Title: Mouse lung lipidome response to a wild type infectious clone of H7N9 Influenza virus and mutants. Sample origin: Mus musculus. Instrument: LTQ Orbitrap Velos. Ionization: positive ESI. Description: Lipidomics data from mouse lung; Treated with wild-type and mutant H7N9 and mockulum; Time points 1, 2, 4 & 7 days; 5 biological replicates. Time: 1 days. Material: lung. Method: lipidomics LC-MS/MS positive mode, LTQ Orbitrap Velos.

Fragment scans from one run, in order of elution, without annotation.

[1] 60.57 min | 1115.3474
-----
281.1228;27
355.1273;57
356.0258;36
357.0255;26
429.1282;43
430.1235;20
503.1799;21
504.2352;24
505.2238;32
1039.3479;41
1053.1659;27
1056.0386;17
1070.7789;100
1098.1079;24
-----

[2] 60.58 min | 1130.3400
-----
499.4027;54
635.4794;40
822.6852;40
835.3461;71
836.8154;50
968.7703;57
987.3375;49
1054.1984;56
1070.4226;73
1077.0447;59
1082.2332;51
1101.9080;39
1112.2102;100
1113.0304;68
-----

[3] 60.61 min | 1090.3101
-----
355.2244;35
1041.1910;100
1054.8092;23
1055.5720;36
1067.7732;30
-----

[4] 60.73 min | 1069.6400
-----
788.3282;11
789.3329;13
843.3907;7
844.3924;41
845.3955;74
899.4530;4
900.4545;38
901.4581;94
956.5168;25
957.5208;100
1012.5682;2
1013.5835;18
-----

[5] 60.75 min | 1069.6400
-----
956.7036;5
957.6127;17
1012.6833;18
1013.6398;100
1014.4684;5
-----

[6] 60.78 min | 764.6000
-----
183.9933;100
184.9935;27
185.9557;11
294.3262;2
579.6053;5
623.5400;15
639.6665;6
640.6342;11
665.6053;7
718.9038;2
719.7324;4
746.5988;4
-----

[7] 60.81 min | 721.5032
-----
183.9636;100
184.9688;18
578.6372;3
580.6433;5
597.5381;3
623.6112;3
661.4940;4
675.7083;4
676.7109;5
703.8024;3
-----

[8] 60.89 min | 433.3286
-----
85.0929;33
99.0392;15
127.0548;59
141.0201;73
148.9376;26
208.8710;9
275.0563;100
289.1027;92
293.1190;36
307.1450;31
320.8856;59
322.8513;42
415.4473;23
424.7043;37
-----

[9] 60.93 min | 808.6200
-----
184.0252;3
294.3368;4
390.2780;5
392.2540;100
393.0065;4
417.3233;50
418.3515;3
420.3140;3
623.4741;3
625.5471;4
667.6552;22
748.6073;19
749.5746;30
790.6726;19
-----

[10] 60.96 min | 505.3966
-----
153.1010;5
283.0335;5
393.4781;8
429.3961;7
441.6984;5
442.4546;5
445.4115;11
447.1221;7
459.3123;13
460.4070;35
469.5359;10
482.9881;5
487.4765;100
488.4383;18
-----

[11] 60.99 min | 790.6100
-----
183.9954;100
184.9974;24
185.9859;13
605.5632;23
649.5419;12
747.5525;8
771.7712;5
772.7783;8
-----

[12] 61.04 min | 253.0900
-----
113.1188;4
165.0714;4
169.1330;9
179.1367;3
193.0761;19
195.0620;56
197.1652;7
207.1656;9
209.2057;3
211.0349;100
217.1846;19
225.2242;5
235.1709;80
236.2236;6
-----

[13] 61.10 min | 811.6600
-----
183.9973;13
627.6383;6
628.6263;4
630.6848;7
631.7000;7
648.7057;3
649.7032;3
750.9379;10
751.6938;100
752.5980;48
793.7371;3
-----

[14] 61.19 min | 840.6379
-----
184.0343;32
525.6656;2
655.6429;100
779.7253;4
780.7118;16
781.7374;6
793.6499;3
810.8677;4
822.7817;3
-----

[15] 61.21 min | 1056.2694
-----
250.9754;11
267.0097;22
281.0462;48
341.0703;60
355.0915;92
371.0771;100
429.1744;76
445.1211;53
503.1847;10
519.1521;26
650.6121;8
996.3541;17
1038.0844;22
1039.0660;18
-----

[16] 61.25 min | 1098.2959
-----
772.7203;23
809.7899;39
810.8478;20
835.8821;24
836.7604;40
837.7623;20
904.6785;21
937.7924;20
1023.4187;24
1036.1643;23
1038.8835;22
1040.0842;25
1081.1255;100
1082.0400;57
-----

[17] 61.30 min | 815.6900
-----
184.0686;100
185.0612;22
186.0258;5
796.8564;12
797.7845;23
-----

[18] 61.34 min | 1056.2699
-----
266.9432;47
280.9969;35
341.0551;50
355.1174;100
356.0895;46
357.0272;47
371.1472;96
373.1676;49
429.1960;73
430.1904;44
445.1815;72
446.1395;42
447.1470;56
1040.0818;41
-----

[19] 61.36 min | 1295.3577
-----
341.1754;12
371.2920;11
402.0209;9
429.1136;24
430.1709;11
594.4197;15
713.5226;12
757.3977;12
824.5134;15
905.6849;18
1165.0720;14
1167.6292;14
1261.2937;100
1277.9624;19
-----

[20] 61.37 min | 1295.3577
-----
340.8095;22
354.9806;41
356.1857;18
430.0594;45
664.7535;20
684.4303;18
776.8912;23
836.7180;30
904.6992;18
1038.2998;16
1139.9594;20
1251.3850;18
1260.3328;100
1276.8256;16
-----

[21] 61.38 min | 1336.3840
-----
537.4094;43
628.7806;31
744.7538;37
792.5929;28
893.5471;32
930.3265;34
971.6912;61
1001.6460;29
1006.0774;32
1123.3911;57
1236.0681;100
1301.9250;28
1318.2162;49
1319.1108;62
-----

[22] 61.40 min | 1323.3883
-----
281.0825;23
341.0807;63
342.0692;28
355.1255;66
356.0967;18
429.1748;100
430.1288;50
431.3638;52
445.1258;22
503.1694;39
505.1541;22
1120.9353;23
1260.3823;32
1261.3488;92
-----

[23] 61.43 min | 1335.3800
-----
574.9218;15
768.7053;22
920.7059;55
975.8743;27
993.8186;65
1076.8511;21
1126.2446;18
1132.7354;16
1172.9733;56
1244.1702;100
1274.9800;42
1291.2655;94
1307.0818;17
1317.8345;21
-----

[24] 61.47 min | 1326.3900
-----
355.2440;17
356.1718;51
357.0737;22
429.0872;37
430.1495;16
431.2090;28
503.1967;22
505.1356;15
811.7915;13
976.9081;11
1089.4896;14
1117.9945;13
1263.5763;100
1308.6792;15
-----

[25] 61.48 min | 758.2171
-----
149.0441;72
167.0545;18
184.0723;50
221.0832;43
225.0417;34
239.0936;20
281.0499;73
285.0083;18
299.0604;100
341.0163;45
344.9746;25
355.0682;39
359.0270;75
415.0348;45
-----

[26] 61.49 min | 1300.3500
-----
1299.5002;59
1300.4158;100
-----

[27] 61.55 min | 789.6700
-----
183.9856;100
185.0181;20
186.0043;6
770.7781;3
771.7135;14
-----

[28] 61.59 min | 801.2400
-----
184.0031;100
185.0839;10
186.0642;5
572.5344;4
659.6639;65
660.7092;62
676.6278;6
677.5851;4
741.6716;13
742.6310;9
757.4176;9
758.5204;6
782.8649;12
783.7429;9
-----

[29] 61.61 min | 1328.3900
-----
282.2805;23
355.0183;36
357.0901;18
373.1622;19
430.2846;17
432.1050;19
503.2708;17
921.6375;35
1193.2719;17
1263.0980;19
1265.5026;100
1269.9784;35
1283.2102;26
1311.3231;20
-----

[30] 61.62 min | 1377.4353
-----
692.7523;18
782.6072;48
881.6050;100
997.7433;12
1001.5508;25
1016.8712;62
1174.8760;24
1186.2441;87
1257.7563;26
1360.1715;34
-----

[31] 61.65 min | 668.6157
-----
283.2043;53
311.2743;70
312.2416;28
339.3739;17
341.3276;18
369.3369;13
551.5834;22
605.5801;53
623.5693;33
633.6482;43
649.7789;42
650.6543;100
651.5961;46
668.6077;87
-----

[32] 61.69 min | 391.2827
-----
113.0909;35
148.9869;100
167.0176;22
261.2470;21
279.1197;100
279.8980;2
373.3744;8
-----

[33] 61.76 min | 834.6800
-----
446.3791;4
649.5828;8
652.7366;6
747.6127;5
774.6813;15
775.7034;14
776.6685;100
-----

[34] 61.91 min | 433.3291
-----
85.1004;33
99.0786;19
127.0905;63
141.0779;74
149.0157;23
275.0712;100
289.1769;98
293.1636;28
307.1902;24
320.9111;42
322.9618;31
415.3990;18
416.4071;6
424.8065;14
-----

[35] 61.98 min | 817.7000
-----
124.9991;7
184.0723;100
185.0759;20
186.0766;9
-----

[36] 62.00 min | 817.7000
-----
184.0313;100
184.9826;27
185.9868;13
632.5552;3
757.7046;5
758.6829;4
773.7740;2
774.7196;3
798.8043;10
799.8076;17
-----

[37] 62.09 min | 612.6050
-----
264.2399;100
264.8921;8
355.0899;2
357.0880;4
366.3700;5
595.5622;3
-----

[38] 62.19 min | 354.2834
-----
103.0898;100
175.0657;68
309.1880;2
337.2813;31
-----

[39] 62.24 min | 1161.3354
-----
355.1988;28
356.1512;11
357.1787;13
417.1078;9
429.1057;21
430.1283;22
431.1248;10
445.1166;15
535.3950;8
1111.5265;15
1112.7026;46
1113.3751;100
1127.4065;44
1144.0388;8
-----

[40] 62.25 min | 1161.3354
-----
281.0478;9
341.0984;15
341.9750;8
354.9886;48
356.0593;17
429.0394;43
430.1433;24
503.1240;16
504.2253;9
1101.8094;9
1112.2162;100
1126.4308;44
1142.9633;10
1144.2192;10
-----

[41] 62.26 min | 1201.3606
-----
525.5508;33
836.9349;47
935.3278;33
1039.9260;48
1090.7235;35
1116.7852;73
1126.7083;32
1128.2632;30
1140.4542;42
1142.2944;44
1144.1586;51
1156.1907;42
1169.9889;36
1184.1707;100
-----

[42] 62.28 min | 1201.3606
-----
771.4496;42
797.9866;47
814.0367;49
835.8890;83
836.9933;40
1006.5188;38
1138.0852;71
1141.2529;79
1142.3014;49
1153.8198;68
1154.9863;46
1182.8253;100
1183.8983;57
1184.7729;58
-----

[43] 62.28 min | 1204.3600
-----
574.3569;27
653.6593;34
778.8080;37
810.8499;38
905.8383;52
950.3491;28
1037.8057;48
1051.0358;31
1143.7439;33
1144.8844;42
1149.1245;29
1158.2164;28
1171.4810;31
1186.0170;100
-----

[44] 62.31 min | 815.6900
-----
184.0343;100
184.9371;11
185.9858;2
796.7343;8
797.7924;14
-----

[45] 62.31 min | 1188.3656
-----
281.1242;39
325.1078;16
325.9267;27
341.0911;31
355.0917;100
356.1541;53
429.1379;99
430.1252;81
503.3042;31
504.2456;16
1112.2338;76
1126.3964;44
1171.1589;19
1172.1580;17
-----

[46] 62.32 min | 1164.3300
-----
283.0732;9
342.0891;15
355.0777;24
357.0910;20
429.1855;15
430.1405;34
431.0117;35
432.0513;17
505.2182;15
1104.6968;9
1114.7302;28
1115.3556;100
1120.0452;11
1129.3258;52
-----

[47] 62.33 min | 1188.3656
-----
267.0637;17
281.0306;31
325.0557;18
341.1222;41
355.0563;90
415.1105;21
429.1678;100
445.3208;20
503.1220;45
651.2032;18
1125.2756;30
1140.8158;26
1170.1790;19
1171.0776;23
-----

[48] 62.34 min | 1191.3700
-----
280.9978;30
342.0434;22
355.0149;100
356.0245;37
357.1194;34
429.1678;74
430.1104;39
431.0780;66
432.1130;19
1113.4801;20
1114.2748;52
1128.5238;42
1172.9824;40
1174.1814;23
-----

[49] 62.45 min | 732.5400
-----
184.0170;100
313.2820;4
364.2630;57
365.3120;5
369.3534;19
392.3927;11
393.2912;6
394.4029;3
409.3707;4
420.3297;23
591.6177;28
627.6028;4
714.6792;20
715.6365;11
-----

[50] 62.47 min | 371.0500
-----
128.9705;15
147.0017;11
195.0779;22
241.2188;13
259.1766;38
268.2771;4
269.0835;4
294.9858;9
311.0501;11
325.3839;6
328.9985;100
352.4051;5
353.1942;26
355.1205;38
-----

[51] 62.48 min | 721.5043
-----
184.0097;100
185.0320;14
533.4733;4
578.6262;6
580.6160;8
597.6515;7
623.6152;5
658.5454;7
661.5426;10
665.6002;6
675.7758;7
676.6736;11
703.7097;15
704.6252;9
-----

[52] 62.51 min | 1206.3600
-----
812.7374;35
856.6122;26
900.0662;26
907.6381;26
943.9202;40
998.1187;40
1018.7400;34
1143.8391;33
1146.3385;43
1147.1521;46
1148.0840;39
1150.8774;29
1188.1030;100
1189.2594;61
-----

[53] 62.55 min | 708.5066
-----
184.0723;18
185.0760;4
439.2014;4
495.2636;62
551.3256;100
581.3635;3
582.3643;3
607.3883;66
663.4499;15
708.5104;4
-----

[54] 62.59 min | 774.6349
-----
184.0001;100
184.9943;3
390.2830;5
518.4008;8
536.4257;6
551.5947;4
632.7504;2
633.6568;89
650.6404;10
714.5173;3
731.5369;23
756.0173;4
756.7634;15
757.6945;2
-----

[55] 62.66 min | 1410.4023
-----
770.6839;69
800.4315;51
854.6066;59
924.6897;46
995.0248;44
1172.9175;89
1205.1326;43
1323.2927;86
1351.5920;100
1365.3966;54
1369.0038;44
1375.1332;35
1381.8053;39
1394.2175;54
-----

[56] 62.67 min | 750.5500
-----
146.9811;4
184.0724;33
185.0761;7
186.0767;3
453.2171;3
579.3572;22
626.5815;36
705.4973;100
-----

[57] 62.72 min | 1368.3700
-----
522.9617;64
847.4452;82
863.1497;42
931.7268;40
933.8983;100
1024.2437;18
1047.5720;88
1179.9978;53
-----

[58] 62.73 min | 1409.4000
-----
565.4951;35
609.4915;43
666.5255;60
771.5574;34
778.7030;50
847.8125;22
932.1036;67
1018.1123;100
1308.3301;93
1391.0162;55
-----

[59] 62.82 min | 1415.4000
-----
825.6792;41
845.5111;13
910.0314;66
929.0706;58
937.9268;31
1177.4614;30
1200.0742;25
1267.5706;40
1316.2750;70
1359.9972;61
1397.2705;100
-----

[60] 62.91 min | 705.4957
-----
184.0724;5
327.0768;24
453.2172;67
579.3573;100
705.4974;78
-----

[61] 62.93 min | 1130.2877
-----
267.0554;46
281.0867;38
325.0497;40
341.0831;53
342.0094;37
355.0805;84
356.0368;43
371.1639;76
372.1703;42
429.1379;81
430.1104;41
445.1197;100
446.1807;36
1113.1260;29
-----

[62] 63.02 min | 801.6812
-----
183.9885;100
184.9804;2
660.6418;10
741.7472;3
782.7393;3
783.7532;26
-----

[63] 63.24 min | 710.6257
-----
409.4207;5
410.3766;9
411.3323;9
437.4032;5
438.3752;11
439.3595;10
576.5947;5
577.6144;22
609.5614;5
647.6345;8
664.5175;11
665.4972;100
692.7930;5
693.6443;9
-----

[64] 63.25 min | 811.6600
-----
184.0682;20
392.3119;2
627.6646;5
628.6737;6
670.7239;12
750.8562;7
751.7516;82
752.6761;100
753.4948;6
793.7898;6
-----

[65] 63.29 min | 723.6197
-----
184.0221;13
439.3656;10
577.5917;11
599.5507;100
608.6892;10
625.5797;59
660.8466;26
663.5450;19
665.6250;13
678.5576;22
687.5553;10
691.7394;15
705.7463;42
706.7476;19
-----

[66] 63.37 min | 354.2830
-----
103.0614;100
175.0388;69
336.4149;8
337.2126;32
-----

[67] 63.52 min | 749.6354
-----
184.0258;100
185.0352;18
364.3290;14
365.3083;9
385.2966;5
386.2818;6
606.6781;5
608.6833;8
625.6161;8
626.7344;5
651.6705;6
689.6910;4
704.7318;5
731.5918;17
-----

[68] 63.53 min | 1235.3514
-----
602.8202;25
826.1355;17
842.8909;22
1065.9285;13
1148.3679;14
1174.3385;21
1175.1416;19
1176.5094;41
1178.6564;31
1179.8418;100
1180.8905;25
1187.1357;15
1217.9391;39
1219.0134;61
-----

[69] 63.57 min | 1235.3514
-----
497.4804;24
929.2821;31
1007.0829;28
1016.9309;43
1017.9362;25
1021.1888;24
1139.9130;30
1174.6183;39
1176.2883;46
1178.3041;29
1178.9257;100
1180.0944;100
1217.2118;64
1217.9739;57
-----

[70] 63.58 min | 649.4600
-----
347.2364;5
348.2498;5
385.2994;6
386.2934;10
441.3904;47
442.3694;100
443.3341;21
536.4564;2
591.5199;4
592.5114;40
593.4885;14
-----

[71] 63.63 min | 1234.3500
-----
283.1783;28
503.3568;17
595.6282;19
660.6111;14
679.5376;23
797.0977;13
880.8359;15
919.2996;27
960.0387;31
966.9482;17
1174.0886;19
1175.0081;20
1185.5275;100
1216.1031;30
-----

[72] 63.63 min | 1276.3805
-----
817.7119;55
820.9816;57
865.8521;35
897.7697;100
907.6908;44
917.0576;76
971.0266;81
973.6344;62
1060.2651;65
1161.0420;43
1195.8032;35
1205.9924;55
1217.4944;48
1233.2992;97
-----

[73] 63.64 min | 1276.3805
-----
824.0454;51
835.7792;42
858.1051;27
861.5118;32
955.1179;31
968.7390;71
969.8130;47
1011.0276;34
1148.1320;36
1195.1998;22
1217.5087;45
1238.9093;35
1258.2639;100
1259.0159;43
-----

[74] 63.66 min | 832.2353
-----
149.0443;36
167.0547;8
221.0836;41
225.0420;21
239.0940;21
281.0502;34
285.0087;30
299.0608;49
341.0168;16
344.9753;12
355.0688;100
359.0274;27
400.9837;10
415.0353;22
-----

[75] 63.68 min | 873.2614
-----
184.1203;31
599.6252;25
616.5945;12
687.7908;37
689.6722;19
690.7950;12
731.6388;15
812.9521;48
813.7186;79
814.6401;50
829.7466;14
836.9948;11
854.9225;100
855.8783;37
-----

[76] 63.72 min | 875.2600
-----
184.0389;6
601.6238;9
690.7964;5
733.6886;100
734.7296;45
751.6537;7
753.2601;4
811.8453;6
817.1207;6
829.8571;11
831.6324;98
832.6462;57
839.7203;5
857.8628;14
-----

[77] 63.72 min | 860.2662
-----
184.0440;14
653.6754;15
674.6227;63
675.6754;41
772.6844;48
773.7275;33
799.7910;17
800.7346;30
801.6473;80
803.3671;100
804.3748;70
817.6343;16
841.8147;46
842.7838;25
-----

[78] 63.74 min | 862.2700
-----
109.0873;8
120.9653;17
146.9805;14
152.1468;8
184.0720;34
207.9968;100
214.7998;8
292.9301;8
570.2379;9
655.5681;16
677.5428;23
678.6116;39
-----

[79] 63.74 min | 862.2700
-----
208.0445;12
356.0993;8
655.6547;23
676.7808;13
677.6479;41
678.6917;9
721.6533;8
774.6486;11
775.6940;42
802.6792;95
803.6420;100
817.0116;8
843.7725;13
844.7368;24
-----

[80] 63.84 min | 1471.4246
-----
599.7473;53
775.4021;9
849.6481;14
854.9821;8
869.5557;9
871.7966;17
873.6698;100
875.7021;14
899.6754;16
1008.4271;7
1039.7833;7
1254.1449;7
1365.2489;21
1454.0955;7
-----

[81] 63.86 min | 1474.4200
-----
599.5920;33
600.4667;5
601.6836;16
847.6104;6
848.3490;3
849.5693;7
873.4862;100
874.5754;5
875.5929;98
876.2782;4
897.6426;3
898.5492;3
901.6567;9
955.8440;3
-----

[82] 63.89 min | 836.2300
-----
146.9811;15
149.0441;3
184.0723;6
207.9966;4
221.0837;4
299.0608;3
355.0683;3
356.0688;4
357.0661;6
612.6013;3
652.5969;100
653.6013;35
776.5881;33
777.5929;13
-----

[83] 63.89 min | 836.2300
-----
355.0619;4
356.0648;4
357.0761;6
358.0595;3
359.0842;2
651.6017;10
652.6720;5
653.6882;3
776.1116;3
776.7255;100
777.6779;51
-----

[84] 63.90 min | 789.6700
-----
184.0644;100
185.0326;10
604.7106;7
770.8228;3
771.7784;12
-----

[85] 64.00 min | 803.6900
-----
183.9894;100
184.9989;22
185.9768;7
661.6990;4
662.6710;32
679.5552;2
743.6249;3
747.2937;9
758.9530;2
759.6222;7
760.6147;9
784.9075;14
785.8036;24
-----

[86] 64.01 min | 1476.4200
-----
601.6326;24
602.5861;15
603.7173;13
627.7023;12
849.7673;13
857.6702;14
873.5148;37
874.6766;57
875.6453;100
876.6851;91
877.6835;57
880.5659;12
1334.9148;11
1368.0016;11
-----

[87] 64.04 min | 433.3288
-----
127.0437;57
141.0650;72
148.9525;28
208.9532;5
275.0576;100
289.0730;100
293.1177;29
307.1604;27
320.8994;44
322.8804;36
345.0470;6
415.3305;18
416.3673;8
424.7422;7
-----

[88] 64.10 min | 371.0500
-----
128.9636;11
147.0221;12
194.9770;22
241.1530;15
259.1542;37
283.1334;4
294.9779;10
311.0359;13
325.3325;6
326.2408;5
329.0146;100
353.0568;39
354.2439;4
355.0727;44
-----

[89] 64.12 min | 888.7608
-----
549.6235;20
575.6451;16
587.6312;27
589.5970;34
615.5684;17
617.5588;11
703.6864;15
705.6608;26
825.8237;16
829.5363;100
830.6667;16
843.8081;87
870.7257;32
871.8439;24
-----

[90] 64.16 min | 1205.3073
-----
431.1356;25
811.9088;32
818.7609;23
840.0841;24
874.8486;28
917.3512;23
1024.3549;26
1034.0367;25
1104.0742;25
1119.1268;35
1146.1730;40
1170.7153;23
1188.2327;100
1189.0417;29
-----

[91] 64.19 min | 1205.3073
-----
355.1210;29
429.0720;53
780.5627;39
824.8981;33
881.4890;35
1072.7285;39
1130.3181;30
1142.2518;27
1144.1620;38
1145.4032;53
1172.9663;36
1187.0042;100
1188.1139;31
1188.9421;29
-----
